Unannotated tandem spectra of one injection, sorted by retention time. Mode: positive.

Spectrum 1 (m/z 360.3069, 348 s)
102.934:73,135.054:83,183.161:83,251.113:12,303.110:58,305.245:73,321.147:90,347.182:83,353.193:100

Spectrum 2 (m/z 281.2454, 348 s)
134.971:73,149.024:64,149.099:82,152.079:75,181.157:89,189.028:86,219.177:29,238.075:55,243.213:68,247.178:79,247.243:41,249.184:100,252.288:89,253.120:96,258.890:50,264.269:70,265.241:54,279.070:93

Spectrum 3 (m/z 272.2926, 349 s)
139.123:12,158.972:13,159.195:9,186.095:9,187.960:10,207.205:16,214.065:4,217.272:13,219.932:9,238.994:10,254.151:11,256.259:12,270.109:10,270.316:11,272.296:100

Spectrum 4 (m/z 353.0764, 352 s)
108.111:22,163.104:32,177.095:40,179.194:29,187.058:34,195.094:34,215.025:29,263.087:33,296.288:27,311.127:100,312.120:26,313.021:30,331.296:22,333.208:30,351.113:21,351.203:33,351.229:34,351.300:26

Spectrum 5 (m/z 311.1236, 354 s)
83.021:12,121.062:10,142.939:14,144.932:16,231.207:15,233.184:9,255.177:14,263.274:16,273.177:11,273.838:11,275.158:12,275.207:13,281.202:16,293.218:17,294.202:14,296.302:17,309.124:13,311.128:100

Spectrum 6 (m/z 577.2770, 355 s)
113.065:23,165.092:21,174.861:20,212.177:22,227.130:22,311.127:100,312.129:21,321.176:25,337.107:35,373.212:22,377.230:23,409.356:22,421.367:22,514.313:22,529.330:22,575.214:32,575.322:34,575.563:23

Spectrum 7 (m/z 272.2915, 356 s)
119.085:23,123.974:15,175.106:19,217.189:10,217.944:9,253.174:21,270.272:16,270.315:13,272.293:100

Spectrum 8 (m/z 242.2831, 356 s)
99.082:38,131.927:27,137.851:38,148.990:55,159.064:46,162.005:40,206.884:22,223.128:29,225.184:41,227.823:29,242.283:100

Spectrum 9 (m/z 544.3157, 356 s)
95.085:83,135.073:79,232.179:83,250.174:98,279.119:79,287.208:100,337.108:87,343.118:98,356.226:91,387.234:79,400.739:83,427.307:83,475.306:81,483.280:87,500.983:92,525.362:83,541.309:83,542.261:94

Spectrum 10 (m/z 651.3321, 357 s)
145.097:10,149.094:11,212.916:12,224.125:13,228.909:13,261.169:14,269.145:10,335.225:12,335.259:10,337.105:100,338.112:16,409.227:13,447.111:11,453.277:10,475.263:10,477.252:12,535.257:13,649.364:10

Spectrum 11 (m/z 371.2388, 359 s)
131.108:37,148.908:35,187.112:36,208.097:31,226.106:42,227.133:31,254.252:34,307.193:36,308.156:31,315.258:40,328.152:39,334.736:42,349.129:31,350.130:45,352.192:31,368.273:31,369.259:33,371.241:100

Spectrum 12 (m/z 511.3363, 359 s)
123.041:30,187.145:28,197.053:26,199.174:41,231.050:24,257.858:26,258.276:24,285.185:30,355.258:30,371.300:24,399.037:28,425.204:27,458.297:28,467.069:28,473.370:32,493.375:26,508.297:26,511.338:100

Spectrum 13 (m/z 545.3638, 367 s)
131.092:74,207.214:60,261.176:55,271.157:60,313.704:64,347.156:59,355.246:100,365.145:66,475.316:73,479.294:69,494.401:73,507.480:58,520.602:62,520.970:81,537.263:67,542.324:84,543.294:62,543.329:64

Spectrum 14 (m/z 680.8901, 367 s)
168.819:51,227.124:45,228.202:45,274.184:53,337.146:45,365.137:75,461.134:48,553.325:45,556.312:54,585.355:48,601.412:59,637.702:63,654.325:47,666.026:53,669.404:50,677.921:81,678.397:100,680.899:84

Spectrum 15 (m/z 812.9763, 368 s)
239.164:42,315.190:42,344.185:54,363.802:44,388.182:43,439.235:55,446.098:43,454.257:60,470.174:52,542.271:45,556.387:47,700.774:64,740.306:44,774.428:47,781.467:44,810.471:47,811.468:56,812.986:100

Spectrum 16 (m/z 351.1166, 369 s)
147.913:19,155.108:18,168.095:18,175.095:14,210.109:14,223.093:12,239.160:14,275.210:9,292.361:14,313.310:12,319.701:15,320.951:13,331.299:14,334.331:11,335.201:15,349.191:11,349.240:21,351.119:100

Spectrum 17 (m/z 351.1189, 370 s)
111.023:14,172.987:16,181.141:15,191.102:12,231.979:10,247.096:12,292.269:10,293.202:9,295.282:15,298.134:11,307.262:10,315.197:14,329.320:11,331.197:9,333.269:10,334.203:12,335.197:10,351.118:100

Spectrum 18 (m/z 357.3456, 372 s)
101.949:16,121.068:16,141.088:16,178.988:21,183.142:14,270.240:18,296.168:15,296.195:21,296.292:100,297.289:13,297.313:15,301.028:13,305.172:14,312.366:25,332.670:16,355.332:26,355.359:14,357.346:42

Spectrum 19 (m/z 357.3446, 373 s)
149.138:18,185.035:22,189.091:36,263.132:31,271.226:22,275.131:43,289.913:16,293.192:36,296.261:18,296.295:35,296.322:45,297.299:42,313.288:38,341.160:22,355.171:27,355.198:23,355.276:22,357.342:100

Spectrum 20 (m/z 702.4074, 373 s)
81.034:15,109.094:15,231.162:14,338.119:14,371.154:14,528.282:18,579.001:16,664.783:18,679.385:16,681.394:14,683.656:15,691.401:17,693.377:21,698.444:15,698.984:15,699.930:15,700.413:26,702.414:100

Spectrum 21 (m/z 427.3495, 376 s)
107.925:12,146.082:10,147.089:13,190.124:11,223.030:10,241.147:11,254.268:13,275.009:10,294.899:14,295.231:10,307.257:11,308.294:100,309.293:20,349.132:12,361.006:12,381.249:11,425.213:16,427.351:100

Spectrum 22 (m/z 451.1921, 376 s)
212.156:82,243.126:76,315.685:59,355.029:66,369.093:71,369.201:62,371.273:74,385.118:57,398.159:60,405.159:60,406.165:84,407.667:82,412.120:65,428.166:100,431.233:59,443.232:71,448.498:66,449.317:72

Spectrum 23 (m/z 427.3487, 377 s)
113.061:30,122.113:30,145.102:33,161.099:34,176.106:33,257.142:30,263.229:29,264.273:36,291.131:32,305.211:37,306.276:30,308.297:95,308.348:61,309.301:40,311.305:30,349.136:31,367.097:35,425.220:100

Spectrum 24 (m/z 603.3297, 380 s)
184.124:24,203.049:18,265.137:23,279.178:21,285.194:21,295.203:21,301.062:19,330.238:19,355.149:34,393.225:22,397.230:22,398.901:23,413.292:19,441.283:21,496.958:23,601.278:20,601.361:30,603.333:100

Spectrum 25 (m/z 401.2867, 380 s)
86.943:18,97.024:18,127.041:23,158.072:18,187.145:20,190.031:25,239.236:40,259.150:18,270.250:18,282.276:20,309.793:25,331.140:23,355.150:23,383.273:35,385.235:18,395.997:17,399.260:22,401.291:100

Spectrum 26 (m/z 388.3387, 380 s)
114.049:44,116.034:33,132.103:100,201.145:42,207.047:61,223.134:36,226.887:34,255.167:42,261.224:42,267.112:34,271.262:43,283.260:80,291.188:49,293.138:41,318.286:42,329.216:48,357.361:39,364.215:48

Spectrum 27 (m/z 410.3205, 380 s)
159.117:16,160.065:17,185.108:25,205.244:20,211.160:16,225.160:14,263.083:19,285.114:27,348.166:15,359.253:18,365.238:18,367.074:18,371.178:18,391.266:15,392.176:23,393.186:20,408.282:18,410.325:100

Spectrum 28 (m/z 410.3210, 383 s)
163.073:51,219.174:48,238.115:36,241.141:54,275.210:39,284.093:66,297.128:48,300.203:46,346.134:55,351.206:57,354.186:64,375.291:54,389.210:100,394.296:48,395.316:33,408.089:43,408.265:67,408.700:31

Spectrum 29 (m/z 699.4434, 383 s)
105.037:100,135.112:45,162.857:37,163.077:45,169.111:53,177.119:47,182.959:43,240.156:55,314.195:38,357.154:43,365.155:41,511.349:40,672.653:52,674.585:54,696.412:40,696.571:59,697.398:40,699.442:88

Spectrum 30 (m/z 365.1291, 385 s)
102.142:100,144.927:78,154.920:67,180.109:66,224.170:67,225.884:98,253.079:64,301.132:62,304.752:64,316.868:78,318.034:67,319.136:62,343.222:71,343.768:69,351.890:81,351.949:84,363.195:64,363.254:79

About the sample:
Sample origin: Homo sapiens
Acquired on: maXis
Clinical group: healthy
Extract: ethanol-water (1:1)
Material: skin swab
Method: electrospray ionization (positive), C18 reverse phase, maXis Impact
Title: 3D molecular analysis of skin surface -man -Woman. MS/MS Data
